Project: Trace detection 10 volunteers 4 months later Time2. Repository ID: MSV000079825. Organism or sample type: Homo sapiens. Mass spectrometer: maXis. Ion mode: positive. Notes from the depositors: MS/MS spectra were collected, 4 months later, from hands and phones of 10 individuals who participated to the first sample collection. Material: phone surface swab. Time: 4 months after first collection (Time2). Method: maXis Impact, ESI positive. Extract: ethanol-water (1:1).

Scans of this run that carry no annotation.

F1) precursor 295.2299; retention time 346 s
(95.0861 78)
(125.0943 79)
(133.1028 83)
(137.0954 71)
(138.1320 58)
(153.1305 81)
(157.0838 62)
(158.9676 67)
(163.1527 53)
(167.1476 71)
(181.0975 60)
(187.1519 60)
(193.0817 67)
(198.1448 32)
(199.1546 46)
(208.8758 56)
(235.0975 53)
(242.1095 65)
(244.1141 33)
(253.2212 69)
(255.2267 54)
(266.1578 28)
(267.1620 47)
(272.8817 86)
(273.1481 76)
(274.1654 79)
(277.1779 75)
(278.2137 87)
(279.2304 72)
(285.1914 82)
(288.1263 100)
(293.2057 53)

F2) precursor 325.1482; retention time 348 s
(97.1054 53)
(109.1021 54)
(121.1043 78)
(135.0847 51)
(141.0546 49)
(141.0924 20)
(142.9425 57)
(148.9771 61)
(155.1118 52)
(171.0188 60)
(191.0323 60)
(200.0795 52)
(202.8563 42)
(207.0818 54)
(216.0990 58)
(228.1071 78)
(241.1194 47)
(242.0505 59)
(262.7077 21)
(265.0710 46)
(265.2233 72)
(267.2008 32)
(267.2268 62)
(267.2594 47)
(279.1304 44)
(286.1566 79)
(287.1203 53)
(289.2521 58)
(304.1528 38)
(304.6736 71)
(307.1416 100)
(307.1869 52)
(311.1095 64)
(313.6738 38)
(323.1734 67)
(323.2235 66)

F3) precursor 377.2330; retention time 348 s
(90.9766 26)
(123.1166 25)
(139.0714 30)
(142.0894 20)
(157.1236 21)
(172.1058 25)
(195.0750 25)
(211.0673 29)
(212.0834 25)
(225.0818 21)
(225.9990 36)
(227.1283 21)
(229.0760 30)
(229.1303 21)
(231.1138 20)
(263.0766 20)
(267.1711 22)
(277.1555 25)
(282.2881 20)
(291.0794 25)
(294.0477 19)
(308.1958 23)
(315.1701 22)
(329.2264 25)
(335.1934 29)
(337.1895 26)
(337.2150 20)
(343.1062 25)
(351.1822 23)
(355.1530 25)
(357.1899 28)
(359.1447 27)
(360.1713 22)
(375.2071 36)
(375.2474 19)
(377.2335 100)

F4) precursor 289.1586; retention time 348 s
(89.0563 1)
(109.1001 1)
(120.9685 1)
(139.1136 1)
(161.0570 1)
(177.0296 2)
(180.0784 1)
(192.1452 1)
(202.0153 1)
(211.9385 1)
(222.9041 1)
(226.1037 1)
(230.1013 1)
(233.0923 11)
(233.1549 1)
(234.0989 1)
(235.0942 1)
(241.9700 1)
(248.8757 1)
(249.0798 1)
(249.1741 1)
(251.1037 1)
(256.1302 1)
(265.9725 1)
(275.1216 1)
(276.2517 1)
(287.1944 1)
(289.1555 100)

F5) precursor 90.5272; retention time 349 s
(79.0190 70)
(88.0076 40)
(88.0234 100)

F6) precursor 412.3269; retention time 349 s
(89.0619 16)
(91.0544 17)
(111.0859 14)
(117.0670 16)
(149.1326 18)
(150.1281 14)
(165.0928 14)
(180.0543 16)
(185.1153 16)
(193.1597 14)
(207.1419 13)
(209.0540 15)
(221.1515 19)
(231.1682 18)
(243.1602 16)
(253.1228 16)
(278.2400 14)
(284.1201 16)
(285.1508 14)
(295.2257 36)
(320.2549 45)
(333.1770 16)
(334.3122 21)
(348.3256 15)
(369.1630 14)
(371.1677 24)
(371.7026 18)
(372.1575 29)
(373.1827 17)
(376.3305 28)
(377.3210 15)
(397.2674 13)
(409.7805 15)
(410.2613 100)
(410.3699 25)
(410.7644 28)

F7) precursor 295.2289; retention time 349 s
(90.9766 16)
(95.0843 18)
(112.0382 29)
(139.0151 22)
(145.0963 20)
(148.1136 23)
(149.1375 27)
(152.0584 28)
(161.1201 33)
(177.1272 20)
(179.1102 19)
(180.1398 12)
(181.0679 24)
(182.0950 21)
(185.1559 27)
(186.9204 21)
(193.1203 19)
(210.9285 28)
(214.9128 13)
(221.1041 27)
(225.1560 31)
(234.1431 35)
(255.2264 12)
(256.2640 19)
(261.1134 19)
(263.1627 24)
(266.2647 23)
(277.1853 14)
(277.2151 25)
(279.2301 29)
(282.1476 9)
(284.1905 26)
(295.2244 100)

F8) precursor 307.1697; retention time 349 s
(123.0901 32)
(145.1014 35)
(157.1011 37)
(161.1302 18)
(177.0281 28)
(181.0518 19)
(190.0022 38)
(195.0389 27)
(199.0681 33)
(206.1606 23)
(207.1104 27)
(207.1333 24)
(210.0623 40)
(233.0876 25)
(234.9051 29)
(236.0870 28)
(263.2079 16)
(265.1747 35)
(267.0642 20)
(274.1355 37)
(277.6925 12)
(278.2068 14)
(278.9841 24)
(288.2071 22)
(289.1552 100)
(290.1633 27)
(291.1925 67)
(295.1887 31)
(303.0916 20)
(305.1580 48)

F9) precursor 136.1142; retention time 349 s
(95.0707 5)
(98.9715 9)
(107.0744 8)
(119.0000 7)
(121.0868 9)
(122.1007 11)
(136.1117 100)

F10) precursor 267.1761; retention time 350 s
(75.8803 2)
(80.9715 2)
(81.0718 2)
(85.1007 2)
(98.9616 2)
(98.9848 100)
(99.9898 2)
(100.9883 1)
(107.0537 2)
(116.9964 8)
(121.0647 2)
(121.0976 2)
(127.1077 1)
(131.0874 1)
(139.1440 2)
(147.0858 3)
(152.1074 1)
(155.0483 34)
(155.1141 1)
(156.0484 3)
(157.1808 1)
(163.1117 1)
(173.0592 3)
(173.0861 1)
(206.8840 2)
(211.1118 23)
(212.1095 3)
(213.1133 1)
(217.2647 1)
(217.9870 2)
(221.2163 1)
(231.2315 2)
(235.1703 2)
(251.1348 2)
(251.1997 3)
(267.1745 6)

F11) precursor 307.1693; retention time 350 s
(91.0505 24)
(137.0951 24)
(147.0858 25)
(164.1147 18)
(169.0437 20)
(172.0508 19)
(179.1074 23)
(193.0012 15)
(193.1320 26)
(195.1054 21)
(203.0886 4)
(211.1104 24)
(221.0743 18)
(231.1740 10)
(237.1245 19)
(239.0930 20)
(241.0789 29)
(244.1167 16)
(245.0847 11)
(246.0734 23)
(246.8170 24)
(263.1043 8)
(267.1224 11)
(279.1999 21)
(289.1533 100)
(290.1544 18)
(291.1593 19)
(291.1979 64)
(291.2420 7)
(296.6776 25)
(297.1646 22)
(303.0809 29)
(304.8053 11)
(305.1216 24)
(305.1518 62)
(305.2015 21)

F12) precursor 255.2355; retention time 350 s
(83.0858 48)
(93.0689 47)
(95.0900 51)
(99.0784 49)
(109.1062 45)
(111.0774 49)
(112.1202 52)
(113.0727 49)
(113.1298 45)
(121.0976 46)
(123.1186 55)
(131.0532 56)
(135.1231 57)
(140.1176 73)
(143.1088 44)
(149.1290 100)
(153.1316 53)
(163.1462 54)
(167.1524 53)
(171.1462 60)
(181.1649 53)
(185.0068 45)
(185.0934 78)
(186.1536 54)
(199.1683 49)
(209.1908 56)
(214.2246 49)
(215.0235 54)
(215.1431 76)
(219.2145 54)
(225.0782 45)
(237.1582 45)
(237.2220 50)
(238.2300 65)
(243.1320 48)
(245.1128 68)

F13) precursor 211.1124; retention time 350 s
(98.9845 100)
(99.0408 39)
(125.9928 32)
(144.0006 42)
(147.9972 42)
(154.0897 38)
(155.0398 56)
(184.1173 48)
(190.1200 11)
(191.1146 51)
(192.1064 51)
(201.0799 68)

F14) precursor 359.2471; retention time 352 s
(93.0862 26)
(97.1023 23)
(125.0969 69)
(135.0813 27)
(143.1016 21)
(153.0932 21)
(153.1227 19)
(171.0984 54)
(171.1376 42)
(199.1305 72)
(205.1500 20)
(214.0818 19)
(217.0506 19)
(217.1455 100)
(255.1355 44)
(259.1816 24)
(261.0970 25)
(277.1783 21)
(281.1786 20)
(282.2810 19)
(296.2081 22)
(296.2869 32)
(299.3195 22)
(301.0712 20)
(308.6742 23)
(313.2014 25)
(316.1831 21)
(327.1780 20)
(337.1707 26)
(341.2371 22)
(348.2044 19)
(349.2302 21)
(357.2195 28)
(357.2650 50)
(357.3436 23)
(359.2522 31)

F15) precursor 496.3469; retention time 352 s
(93.0727 9)
(101.0613 9)
(104.1071 38)
(123.0833 9)
(151.1149 9)
(167.0340 10)
(171.1045 9)
(183.1006 9)
(184.0731 100)
(185.0799 9)
(190.1666 10)
(223.0494 9)
(226.9421 10)
(232.1311 11)
(239.0930 9)
(267.1972 12)
(275.1807 10)
(289.1569 12)
(289.1806 11)
(301.1748 10)
(307.2039 10)
(333.2137 13)
(333.2973 9)
(335.6559 12)
(347.2284 11)
(361.6907 9)
(374.1733 9)
(401.1996 10)
(419.1877 9)
(423.2355 11)
(473.1045 10)
(477.3997 9)
(478.3204 18)
(493.3341 12)
(494.7924 13)
(496.3417 86)

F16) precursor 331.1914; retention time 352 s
(85.0272 7)
(111.1152 6)
(138.0615 5)
(150.1354 5)
(161.0972 5)
(177.0252 5)
(181.0114 6)
(189.1634 8)
(192.1008 7)
(202.1113 8)
(212.0396 6)
(233.1177 7)
(234.0927 6)
(245.1127 5)
(247.2392 7)
(256.0311 5)
(257.2841 9)
(267.1907 5)
(272.1091 5)
(277.2566 6)
(285.0631 6)
(287.1603 6)
(288.9268 5)
(289.1539 43)
(290.1538 18)
(293.1982 5)
(295.2874 5)
(300.6707 6)
(301.1506 7)
(306.6949 10)
(307.1619 8)
(313.2751 6)
(321.1904 7)
(323.1515 8)
(327.1060 7)
(331.1884 100)

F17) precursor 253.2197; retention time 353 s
(81.0665 39)
(83.0841 43)
(95.0871 36)
(98.1003 35)
(109.0647 54)
(109.1021 52)
(111.1342 46)
(115.0772 43)
(122.1006 42)
(135.0037 53)
(139.1113 46)
(139.1468 41)
(143.1398 42)
(147.1180 100)
(151.1069 38)
(153.1212 51)
(157.1260 91)
(161.1353 39)
(165.1325 80)
(169.1629 53)
(171.1359 38)
(176.0893 50)
(180.1451 36)
(181.0196 36)
(193.1921 39)
(194.2059 39)
(209.1172 38)
(213.1425 39)
(219.2126 38)
(221.0981 43)
(222.0906 60)
(222.1232 44)
(235.1247 49)
(235.2014 41)
(237.2245 54)
(253.2233 94)

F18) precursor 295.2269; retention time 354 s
(97.0642 53)
(97.0976 44)
(109.1042 100)
(121.0648 47)
(122.0325 63)
(124.9940 42)
(143.0399 54)
(150.1429 82)
(151.1468 51)
(167.1422 45)
(189.1171 64)
(191.0708 59)
(197.0563 61)
(202.1002 51)
(220.2171 68)
(226.9513 44)
(250.1866 52)
(250.9458 43)
(251.0940 81)
(254.2861 45)
(255.2180 47)
(259.0784 65)
(264.1515 50)
(267.1259 54)
(276.1458 45)
(276.1723 52)
(277.1786 44)
(277.2118 49)
(278.2266 61)
(279.1469 55)
(279.2334 43)
(286.1632 46)
(290.1022 47)
(293.1678 50)
(293.2034 93)
(293.2666 56)

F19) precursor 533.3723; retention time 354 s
(109.0627 4)
(117.0886 5)
(119.0891 4)
(168.0931 5)
(188.1005 5)
(200.1275 5)
(209.1116 4)
(217.1418 5)
(225.1113 4)
(234.1584 4)
(235.1310 4)
(249.1585 5)
(261.1039 8)
(265.1877 5)
(267.1847 6)
(275.1320 5)
(308.1121 5)
(315.2267 4)
(321.0305 5)
(321.1909 6)
(337.1932 4)
(348.7437 4)
(374.6708 5)
(395.1918 5)
(397.1566 4)
(412.6943 7)
(464.0114 4)
(499.3158 5)
(500.3157 8)
(505.8911 4)
(512.3420 5)
(517.2569 5)
(527.1896 5)
(531.3626 11)
(531.5363 4)
(533.3662 100)

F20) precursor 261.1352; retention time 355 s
(99.0865 71)
(107.0848 57)
(133.1005 67)
(159.1181 62)
(204.1368 53)
(205.0820 66)
(208.1371 71)
(211.0703 61)
(219.1377 87)
(228.9406 16)
(238.1557 91)
(250.1270 100)

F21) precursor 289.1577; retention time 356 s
(140.1177 4)
(155.1118 17)
(157.8603 2)
(172.0745 15)
(195.0444 10)
(212.0631 16)
(213.0903 13)
(219.0669 10)
(233.0879 16)
(234.0609 10)
(234.0898 18)
(235.2010 10)
(237.9683 4)
(239.0994 17)
(240.1839 15)
(246.1860 13)
(249.0641 12)
(249.1175 11)
(249.9349 12)
(253.2241 8)
(254.8450 10)
(259.1361 11)
(265.0936 17)
(269.1367 18)
(287.0022 16)
(289.1569 100)

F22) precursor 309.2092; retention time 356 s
(93.0701 29)
(107.0566 31)
(107.0907 29)
(109.0959 34)
(117.0713 26)
(121.1065 31)
(135.1194 39)
(149.1277 27)
(153.0934 29)
(165.0913 28)
(166.0993 29)
(179.1475 29)
(181.0893 24)
(181.1295 22)
(193.1216 24)
(195.1417 24)
(225.1739 33)
(227.1793 27)
(245.1931 38)
(246.1954 27)
(250.0733 46)
(251.1288 34)
(263.1917 17)
(272.1422 36)
(273.0952 19)
(273.1906 30)
(279.2368 27)
(288.0146 36)
(289.1641 41)
(290.1734 24)
(291.1971 100)
(291.2341 31)
(292.2021 48)
(293.2087 40)
(307.2194 37)
(309.2115 14)

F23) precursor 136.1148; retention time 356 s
(95.0843 14)
(117.9580 9)
(121.0901 16)
(136.1121 100)

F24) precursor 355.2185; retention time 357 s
(74.9523 19)
(89.0581 21)
(95.0318 20)
(107.0700 100)
(121.1046 18)
(135.0892 20)
(151.1541 19)
(153.0884 20)
(184.8905 19)
(187.0263 49)
(190.1667 19)
(193.1022 20)
(205.1217 17)
(229.0866 18)
(238.9178 22)
(245.1192 32)
(252.1231 21)
(263.2439 18)
(268.1123 23)
(269.1464 20)
(275.2696 19)
(279.1901 18)
(283.6873 17)
(293.1371 20)
(296.2255 17)
(309.1887 18)
(309.2377 17)
(315.1947 19)
(321.2406 17)
(331.1971 18)
(337.2916 21)
(340.2293 20)
(343.6924 22)
(348.2196 17)
(353.2538 22)
(355.2140 16)

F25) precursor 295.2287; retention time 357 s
(99.0785 45)
(105.0739 49)
(121.9731 40)
(125.0697 48)
(131.0875 47)
(133.1004 47)
(141.1231 58)
(142.9899 48)
(169.2198 23)
(171.0968 40)
(177.1658 45)
(189.0815 58)
(191.1037 37)
(196.1103 37)
(201.1647 40)
(209.1546 48)
(219.2053 34)
(223.2012 41)
(226.9603 43)
(229.1000 44)
(229.9956 45)
(231.2075 47)
(233.2303 35)
(246.1547 69)
(249.2211 41)
(259.2129 25)
(274.1749 46)
(277.1620 56)
(279.2267 35)
(280.2253 37)
(286.1396 59)
(287.1471 45)
(288.2476 29)
(291.0758 23)
(293.2103 47)
(295.2277 100)

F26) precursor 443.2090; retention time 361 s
(99.0468 4)
(125.0609 11)
(127.1146 5)
(142.9423 7)
(144.9361 4)
(151.1175 5)
(189.1062 5)
(196.0854 6)
(211.1252 5)
(229.1212 5)
(239.1641 4)
(261.1456 5)
(275.1910 6)
(278.1238 4)
(285.1106 4)
(289.1777 4)
(297.0586 5)
(304.1459 4)
(321.1766 4)
(331.0567 4)
(335.1825 4)
(340.2185 4)
(346.1358 4)
(361.2069 4)
(379.2456 4)
(387.1220 4)
(399.1460 6)
(402.7165 6)
(411.1593 7)
(413.1148 4)
(423.2197 4)
(423.3426 4)
(441.1627 4)
(441.2737 7)
(441.2861 6)
(443.2052 100)

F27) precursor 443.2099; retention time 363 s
(95.0832 15)
(101.0593 14)
(113.0600 12)
(142.9391 14)
(171.1020 17)
(173.1203 14)
(175.0134 15)
(213.9160 12)
(226.1006 12)
(239.0932 13)
(241.1347 14)
(248.1258 13)
(249.1773 12)
(250.1645 12)
(257.1535 12)
(262.1627 15)
(268.0862 13)
(297.2196 14)
(307.1658 14)
(355.1877 12)
(358.1946 15)
(363.3161 20)
(365.1340 17)
(369.2320 14)
(382.2316 18)
(391.3276 12)
(394.1950 15)
(397.3029 12)
(397.7235 15)
(411.7282 13)
(419.1703 12)
(425.2362 16)
(432.2664 13)
(441.2531 13)
(441.2869 19)
(443.2065 100)

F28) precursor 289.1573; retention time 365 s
(91.0545 18)
(160.0508 23)
(177.0297 30)
(183.0874 22)
(193.0982 39)
(227.1433 22)
(231.2106 23)
(233.0967 27)
(244.1668 33)
(251.0878 19)
(287.1136 11)
(289.1553 100)

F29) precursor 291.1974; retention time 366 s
(83.0895 16)
(90.9766 13)
(115.9285 8)
(138.1365 14)
(143.8121 11)
(149.0208 10)
(151.1077 11)
(163.1398 14)
(167.0702 15)
(177.0201 11)
(184.8337 7)
(188.0512 13)
(193.1202 12)
(209.0481 12)
(220.9413 8)
(222.0995 13)
(234.0943 13)
(245.1098 8)
(251.1665 10)
(255.1659 14)
(273.1740 16)
(275.0456 14)
(277.1454 7)
(281.1756 15)
(289.1490 13)
(289.1877 13)
(291.1959 100)

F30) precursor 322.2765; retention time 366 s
(115.0409 16)
(125.0630 10)
(140.0941 4)
(165.0518 14)
(168.9895 11)
(177.1393 14)
(183.1061 15)
(190.0954 13)
(216.0813 16)
(225.8373 13)
(227.1852 14)
(239.0593 9)
(246.1391 4)
(247.1080 11)
(247.1706 10)
(251.0593 4)
(253.1354 16)
(257.0163 10)
(263.2368 10)
(265.1487 8)
(269.0811 10)
(275.1908 10)
(280.1453 17)
(281.1856 13)
(294.1636 12)
(295.0962 3)
(304.1735 14)
(305.1426 13)
(306.0646 2)
(320.2177 11)
(322.2719 100)
